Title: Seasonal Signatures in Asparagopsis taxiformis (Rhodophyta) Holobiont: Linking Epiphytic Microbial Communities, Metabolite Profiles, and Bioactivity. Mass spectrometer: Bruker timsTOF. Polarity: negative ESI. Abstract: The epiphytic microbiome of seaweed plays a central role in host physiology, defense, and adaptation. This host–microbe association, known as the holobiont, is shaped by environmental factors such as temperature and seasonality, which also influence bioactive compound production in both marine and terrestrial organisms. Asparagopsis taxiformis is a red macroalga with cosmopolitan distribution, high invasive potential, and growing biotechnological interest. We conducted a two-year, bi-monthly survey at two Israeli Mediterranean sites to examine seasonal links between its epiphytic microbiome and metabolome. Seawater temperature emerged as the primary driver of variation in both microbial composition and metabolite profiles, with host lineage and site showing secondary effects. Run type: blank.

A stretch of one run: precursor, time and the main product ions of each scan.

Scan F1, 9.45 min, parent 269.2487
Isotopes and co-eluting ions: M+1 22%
142.538 7
269.249 100

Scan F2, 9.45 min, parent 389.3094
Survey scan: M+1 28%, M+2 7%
329.289 100

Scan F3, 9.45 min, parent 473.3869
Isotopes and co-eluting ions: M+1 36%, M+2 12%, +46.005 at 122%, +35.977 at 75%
220.098 15
387.275 18
407.263 16
473.382 100

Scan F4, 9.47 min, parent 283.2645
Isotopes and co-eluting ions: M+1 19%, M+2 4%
283.264 100

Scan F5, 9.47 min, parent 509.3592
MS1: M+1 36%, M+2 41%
126.905 100

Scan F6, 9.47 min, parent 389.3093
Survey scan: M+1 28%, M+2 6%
329.287 83
330.292 100

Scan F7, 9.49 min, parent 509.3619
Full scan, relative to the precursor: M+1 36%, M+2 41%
363.187 100

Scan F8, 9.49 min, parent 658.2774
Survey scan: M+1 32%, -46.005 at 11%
126.905 100

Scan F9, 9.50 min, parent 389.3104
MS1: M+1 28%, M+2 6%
329.285 100

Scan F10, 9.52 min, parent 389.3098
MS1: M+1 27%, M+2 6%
329.287 100

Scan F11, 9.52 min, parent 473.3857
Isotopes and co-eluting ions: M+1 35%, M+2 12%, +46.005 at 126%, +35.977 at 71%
473.386 100

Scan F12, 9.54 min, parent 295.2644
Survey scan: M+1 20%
295.265 100

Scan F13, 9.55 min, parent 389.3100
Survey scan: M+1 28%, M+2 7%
282.987 62
329.278 57
329.290 100

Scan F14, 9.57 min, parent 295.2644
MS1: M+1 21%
295.265 100

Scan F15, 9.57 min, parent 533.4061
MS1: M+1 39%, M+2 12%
126.904 8
473.385 100
474.390 27
475.383 3

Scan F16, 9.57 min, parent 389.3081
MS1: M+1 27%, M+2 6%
329.287 100

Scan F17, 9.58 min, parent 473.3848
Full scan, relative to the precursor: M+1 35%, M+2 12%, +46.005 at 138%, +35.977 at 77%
220.092 14
473.385 100

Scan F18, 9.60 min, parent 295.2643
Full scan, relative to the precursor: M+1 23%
295.264 100

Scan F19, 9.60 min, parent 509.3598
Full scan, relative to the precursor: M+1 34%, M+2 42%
126.903 100
242.212 51

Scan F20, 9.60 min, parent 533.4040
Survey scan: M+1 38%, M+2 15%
126.905 17
473.386 100
474.385 52
475.388 5

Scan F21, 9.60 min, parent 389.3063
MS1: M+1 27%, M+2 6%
329.292 100

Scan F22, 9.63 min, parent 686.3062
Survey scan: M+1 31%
457.258 29
641.571 100

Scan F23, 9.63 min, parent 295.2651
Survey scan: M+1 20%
295.265 100

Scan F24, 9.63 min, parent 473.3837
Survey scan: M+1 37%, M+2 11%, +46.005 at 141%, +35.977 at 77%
219.087 10
473.385 100

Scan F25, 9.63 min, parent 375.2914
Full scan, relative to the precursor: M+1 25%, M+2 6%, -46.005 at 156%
330.289 100

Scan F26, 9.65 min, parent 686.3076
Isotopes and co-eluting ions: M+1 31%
312.288 34
641.580 100
642.566 30

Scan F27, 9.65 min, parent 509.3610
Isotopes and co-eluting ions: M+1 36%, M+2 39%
255.234 100
434.265 97
473.383 95

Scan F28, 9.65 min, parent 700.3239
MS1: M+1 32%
126.905 10
312.290 100
313.293 12
456.267 9
476.270 12
477.276 10
496.278 7
516.284 9
641.574 73
642.574 32

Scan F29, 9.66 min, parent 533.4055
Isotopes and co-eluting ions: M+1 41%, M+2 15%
126.906 15
312.290 5
387.273 5
473.353 3
473.385 100
474.385 28
474.931 3
475.386 12

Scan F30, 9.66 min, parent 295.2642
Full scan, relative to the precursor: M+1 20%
295.264 100

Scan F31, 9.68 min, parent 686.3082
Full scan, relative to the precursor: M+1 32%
116.931 26
312.286 41
313.295 39
476.272 29
641.570 100

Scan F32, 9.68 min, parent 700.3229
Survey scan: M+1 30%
126.904 7
216.990 6
227.203 6
305.002 9
312.289 100
313.295 18
476.279 13
477.279 10
496.278 15
497.286 8
516.287 17
641.542 7
641.573 44
642.576 22

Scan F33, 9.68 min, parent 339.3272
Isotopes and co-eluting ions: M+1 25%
295.266 92
339.326 100

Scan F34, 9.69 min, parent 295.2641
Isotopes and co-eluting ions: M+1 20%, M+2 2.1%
237.907 2
295.264 100

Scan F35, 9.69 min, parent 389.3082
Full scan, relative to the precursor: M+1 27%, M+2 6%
329.287 100

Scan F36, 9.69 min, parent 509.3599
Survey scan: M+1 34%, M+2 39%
433.260 100

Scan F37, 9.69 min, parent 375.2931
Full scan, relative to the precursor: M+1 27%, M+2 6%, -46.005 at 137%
295.267 100

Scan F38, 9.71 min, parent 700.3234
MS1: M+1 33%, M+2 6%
126.905 4
304.999 4
312.290 100
313.294 24
314.301 4
456.272 10
476.275 14
477.274 8
496.278 8
516.288 7
517.292 4
540.269 4
641.571 26
642.579 13

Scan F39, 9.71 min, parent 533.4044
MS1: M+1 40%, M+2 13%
126.904 7
473.385 100
474.388 41
475.386 11

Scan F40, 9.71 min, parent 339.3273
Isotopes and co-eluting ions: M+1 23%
295.263 24
339.326 100

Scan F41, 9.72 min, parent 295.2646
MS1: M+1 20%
295.264 100

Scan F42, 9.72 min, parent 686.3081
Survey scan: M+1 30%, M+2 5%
126.905 47
312.293 85
313.292 36
314.297 31
456.272 37
476.272 74
641.572 100
642.564 50

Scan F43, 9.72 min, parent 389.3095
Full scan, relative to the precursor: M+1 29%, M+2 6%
295.262 55
329.290 100

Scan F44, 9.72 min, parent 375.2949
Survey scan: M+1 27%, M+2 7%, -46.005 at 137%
126.906 100

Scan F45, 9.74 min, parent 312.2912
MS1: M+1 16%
312.293 100

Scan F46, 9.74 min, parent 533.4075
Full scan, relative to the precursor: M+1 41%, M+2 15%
126.905 6
473.385 100
474.386 39
475.384 11

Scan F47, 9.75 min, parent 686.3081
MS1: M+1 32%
312.290 100
456.270 44
476.272 22
496.284 26
516.288 24
534.361 29
641.579 79

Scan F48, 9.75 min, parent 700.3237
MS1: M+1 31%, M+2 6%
126.904 5
284.994 5
312.291 100
313.293 22
426.282 5
456.268 12
457.271 5
476.278 17
477.280 9
496.281 15
516.291 18
540.270 8
641.574 31
642.574 13

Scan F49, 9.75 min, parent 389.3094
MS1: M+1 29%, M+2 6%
329.286 100

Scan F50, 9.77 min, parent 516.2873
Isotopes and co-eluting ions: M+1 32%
365.154 100

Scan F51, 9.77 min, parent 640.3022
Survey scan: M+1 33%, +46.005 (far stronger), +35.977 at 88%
161.101 100
312.292 100

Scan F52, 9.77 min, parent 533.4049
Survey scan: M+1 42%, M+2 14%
126.905 9
473.348 4
473.384 100
474.386 35
475.378 7
475.387 7

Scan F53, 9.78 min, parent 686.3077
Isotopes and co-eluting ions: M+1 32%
134.896 11
312.292 100
313.291 24
456.271 13
476.276 20
516.287 23
533.344 11
540.281 14
640.257 12
641.576 39
642.573 26

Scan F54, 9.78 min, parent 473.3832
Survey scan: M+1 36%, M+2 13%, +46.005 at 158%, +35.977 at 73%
473.384 100

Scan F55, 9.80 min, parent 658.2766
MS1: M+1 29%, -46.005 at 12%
284.261 100
312.290 80

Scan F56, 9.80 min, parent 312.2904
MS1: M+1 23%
311.292 100

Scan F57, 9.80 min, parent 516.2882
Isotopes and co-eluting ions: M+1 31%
416.246 100

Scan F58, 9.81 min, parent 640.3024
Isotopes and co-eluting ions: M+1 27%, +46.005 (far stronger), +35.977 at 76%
161.100 100
312.289 61

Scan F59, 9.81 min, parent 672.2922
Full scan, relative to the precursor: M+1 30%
282.279 43
283.280 21
284.259 100
428.239 18
448.245 24
469.258 26
611.331 21

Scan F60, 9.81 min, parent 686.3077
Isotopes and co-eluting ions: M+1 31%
312.290 100
313.294 28
343.018 21
402.264 15
456.267 18
496.283 27
516.289 34
517.279 13
641.567 51

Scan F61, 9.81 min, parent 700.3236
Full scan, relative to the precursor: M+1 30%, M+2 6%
264.989 4
284.994 3
304.999 4
312.291 100
313.294 19
314.295 4
436.265 3
456.269 8
476.276 17
477.283 4
496.282 7
516.286 7
641.573 22
642.568 7

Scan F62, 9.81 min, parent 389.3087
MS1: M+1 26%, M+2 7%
329.287 100

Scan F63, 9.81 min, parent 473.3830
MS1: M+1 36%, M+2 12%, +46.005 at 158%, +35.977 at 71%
219.087 17
387.269 16
457.353 10
473.384 100

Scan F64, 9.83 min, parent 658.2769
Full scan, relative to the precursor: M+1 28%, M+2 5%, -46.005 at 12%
284.262 82
313.294 100

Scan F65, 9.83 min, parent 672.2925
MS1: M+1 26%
116.930 14
284.259 100
285.262 19
412.253 15
428.236 39
468.251 16
488.258 23
611.315 20

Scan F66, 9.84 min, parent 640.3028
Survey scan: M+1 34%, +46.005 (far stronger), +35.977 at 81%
161.100 100

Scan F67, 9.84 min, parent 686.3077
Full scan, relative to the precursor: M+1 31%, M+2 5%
126.906 24
312.290 100
313.294 43
391.021 32
496.284 16
641.569 37
642.581 14

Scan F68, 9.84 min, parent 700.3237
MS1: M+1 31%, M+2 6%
305.004 4
312.291 100
313.295 28
456.272 13
476.273 14
477.277 5
496.281 12
516.291 12
517.287 3
641.571 23
642.577 12

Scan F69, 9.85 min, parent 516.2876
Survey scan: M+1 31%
473.384 100

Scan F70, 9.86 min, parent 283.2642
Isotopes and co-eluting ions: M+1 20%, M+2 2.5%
265.258 1
283.264 100

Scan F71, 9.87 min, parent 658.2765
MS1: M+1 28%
126.905 100
283.256 95

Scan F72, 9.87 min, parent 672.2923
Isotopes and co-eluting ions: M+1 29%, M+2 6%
282.283 31
284.259 100
428.232 16
448.245 34
449.245 17
488.261 22
490.257 19
534.351 19
535.351 16
611.332 18
670.590 19

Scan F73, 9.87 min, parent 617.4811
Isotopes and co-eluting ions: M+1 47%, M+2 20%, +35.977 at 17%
126.905 20
283.265 36
284.269 60
285.273 22
286.276 18
363.185 88
364.185 30
531.372 100
533.374 27
601.451 90
602.431 18
602.449 44
603.453 22
617.488 42

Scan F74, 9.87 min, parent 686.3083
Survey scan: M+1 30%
264.991 12
312.290 100
476.276 24
496.293 11
641.574 45
642.577 14

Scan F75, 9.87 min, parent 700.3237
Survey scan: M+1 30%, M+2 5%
285.000 3
305.003 7
312.291 100
313.295 16
456.251 3
456.268 7
476.275 22
496.284 15
497.283 6
516.288 14
517.280 3
540.281 5
641.571 30
642.575 13

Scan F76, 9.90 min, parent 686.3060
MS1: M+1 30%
312.290 100
313.296 18
476.273 10
496.284 10
641.572 57
642.566 10
642.586 10

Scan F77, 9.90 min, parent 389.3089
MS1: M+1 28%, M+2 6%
329.287 100

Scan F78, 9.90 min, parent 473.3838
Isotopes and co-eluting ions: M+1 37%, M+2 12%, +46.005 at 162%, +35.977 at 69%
219.093 12
457.352 10
473.384 100

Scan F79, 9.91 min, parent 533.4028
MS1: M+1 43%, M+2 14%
126.904 3
473.384 100
473.414 3
474.387 38
475.384 8

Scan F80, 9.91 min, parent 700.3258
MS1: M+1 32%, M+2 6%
285.000 5
305.004 11
312.291 100
313.295 27
456.269 11
457.272 5
476.276 15
477.288 4
496.282 11
497.282 5
516.286 18
540.272 6
641.575 42
642.576 11

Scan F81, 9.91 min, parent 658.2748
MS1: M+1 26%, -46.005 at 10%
312.293 100
611.330 59

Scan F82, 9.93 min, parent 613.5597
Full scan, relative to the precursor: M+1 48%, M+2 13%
283.264 100
284.267 16
533.354 4
534.353 4

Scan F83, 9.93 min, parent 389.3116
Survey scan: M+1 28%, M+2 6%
329.285 100

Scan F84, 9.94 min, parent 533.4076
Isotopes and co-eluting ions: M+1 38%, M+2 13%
126.905 11
473.385 100
474.387 38
475.388 13

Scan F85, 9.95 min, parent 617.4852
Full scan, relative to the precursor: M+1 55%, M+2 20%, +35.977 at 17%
112.982 21
283.265 42
284.268 28
285.267 25
286.268 15
363.187 100
364.181 21
531.373 81
532.382 40
601.451 59
602.444 25
602.461 19
603.453 20
617.480 37

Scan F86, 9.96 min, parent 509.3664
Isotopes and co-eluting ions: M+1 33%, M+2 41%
363.181 100
364.191 61
372.085 61

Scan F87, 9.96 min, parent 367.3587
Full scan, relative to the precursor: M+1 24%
366.803 16
367.358 100

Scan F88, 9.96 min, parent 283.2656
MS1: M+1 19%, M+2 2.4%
214.536 1
283.265 100

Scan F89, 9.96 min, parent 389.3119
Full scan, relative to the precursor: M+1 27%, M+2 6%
329.287 100
330.288 54

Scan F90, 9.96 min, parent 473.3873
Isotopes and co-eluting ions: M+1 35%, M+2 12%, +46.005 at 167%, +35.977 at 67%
219.088 37
387.272 31
457.351 13
473.384 100

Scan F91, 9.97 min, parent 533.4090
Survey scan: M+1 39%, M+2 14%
126.905 4
219.090 4
387.277 3
473.385 100
474.388 31
475.387 9
